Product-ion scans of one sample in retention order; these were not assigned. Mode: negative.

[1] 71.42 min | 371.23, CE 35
268.8358: 25; 299.3221: 24; 313.2732: 27; 325.3148: 49; 328.0520: 21; 335.1441: 41; 353.3277: 999; 355.3045: 24

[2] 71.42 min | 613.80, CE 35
399.3403: 619; 412.2321: 866; 413.3434: 405; 469.3045: 269; 471.8660: 404; 516.8342: 441; 525.3823: 307; 530.1964: 350; 566.9499: 407; 567.5550: 763; 568.2228: 723; 571.8171: 248; 577.0727: 999; 581.2549: 494; 588.0495: 586; 595.8222: 899; 597.0926: 269; 599.0208: 508

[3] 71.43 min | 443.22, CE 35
185.0594: 158; 261.2208: 145; 301.2571: 455; 313.3913: 260; 320.8642: 158; 335.3469: 277; 339.2532: 197; 355.2405: 210; 363.4235: 141; 375.1318: 405; 387.4237: 257; 388.6808: 144; 397.0959: 698; 398.4232: 185; 401.1407: 308; 406.1732: 342; 407.1347: 305; 425.1900: 999

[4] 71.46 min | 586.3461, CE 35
166.9951: 26; 201.9289: 39; 299.8838: 26; 314.1069: 49; 444.1595: 21; 496.1673: 37; 499.3615: 226; 518.5688: 32; 526.5760: 121; 538.4931: 81; 539.4133: 30; 540.6797: 197; 542.3797: 42; 548.2138: 28; 550.1205: 79; 555.4548: 24; 556.3757: 999; 568.2891: 417

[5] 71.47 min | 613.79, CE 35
223.1211: 269; 325.2553: 654; 401.2021: 357; 453.3793: 223; 507.7214: 532; 514.6898: 245; 521.0878: 700; 525.7208: 999; 528.7666: 256; 542.4786: 300; 546.2297: 776; 555.4566: 224; 567.9247: 828; 568.9406: 558; 570.6240: 614; 577.0847: 650; 585.4227: 926; 595.3250: 655

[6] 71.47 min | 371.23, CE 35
199.1853: 21; 213.1210: 26; 269.2868: 27; 302.7688: 29; 309.3731: 25; 313.2872: 30; 327.2348: 42; 335.3337: 50; 353.2604: 999; 355.3481: 47

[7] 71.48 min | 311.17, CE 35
177.0389: 34; 182.9680: 651; 183.9370: 192; 212.9916: 25; 220.8702: 29; 225.0794: 93; 226.1087: 25; 230.8505: 22; 235.0644: 30; 239.1936: 93; 247.2228: 84; 253.2450: 53; 264.9968: 41; 267.1667: 244; 273.1902: 38; 275.0747: 31; 282.9547: 32; 293.2429: 999

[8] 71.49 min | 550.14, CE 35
201.9809: 207; 219.8488: 668; 310.9840: 89; 323.1910: 52; 448.1159: 102; 454.3005: 999; 495.2496: 141; 503.8054: 176; 505.3323: 63; 511.3467: 79; 512.3071: 112; 513.5904: 210; 514.2204: 739; 518.5153: 69; 525.7084: 81; 528.0624: 119; 532.0601: 236; 533.0595: 65

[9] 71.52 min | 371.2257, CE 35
162.8323: 22; 198.9490: 28; 232.9317: 22; 301.3396: 22; 325.1412: 62; 335.3698: 87; 353.2856: 999; 355.4186: 25

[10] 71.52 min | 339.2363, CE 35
183.0275: 237; 196.9644: 23; 239.0379: 63; 254.7444: 38; 271.1778: 36; 275.3199: 36; 293.3646: 37; 295.3116: 151; 321.2008: 999; 322.0472: 61; 323.2782: 191

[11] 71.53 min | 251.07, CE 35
86.9700: 60; 125.1150: 157; 126.8931: 59; 143.0842: 63; 160.8771: 36; 166.9259: 46; 175.0320: 62; 189.0812: 170; 207.0608: 360; 208.0855: 138; 214.8674: 357; 221.1814: 46; 222.1585: 96; 223.0840: 257; 232.0547: 136; 233.2134: 999; 235.8043: 98

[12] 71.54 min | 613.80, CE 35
233.0992: 152; 243.7741: 100; 298.2309: 94; 323.1573: 174; 414.3499: 187; 425.4835: 820; 492.2142: 143; 523.0108: 304; 543.9964: 140; 546.1370: 112; 567.9863: 346; 569.2394: 216; 577.1620: 304; 591.0870: 107; 594.6243: 999; 595.2724: 631; 596.2062: 101; 607.8621: 137

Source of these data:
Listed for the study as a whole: food metagenome, blank sample
Acquired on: LTQ-FT (Thermo Fisher Scientific)
Sample: food: Yogurt; organism: food metagenome
Data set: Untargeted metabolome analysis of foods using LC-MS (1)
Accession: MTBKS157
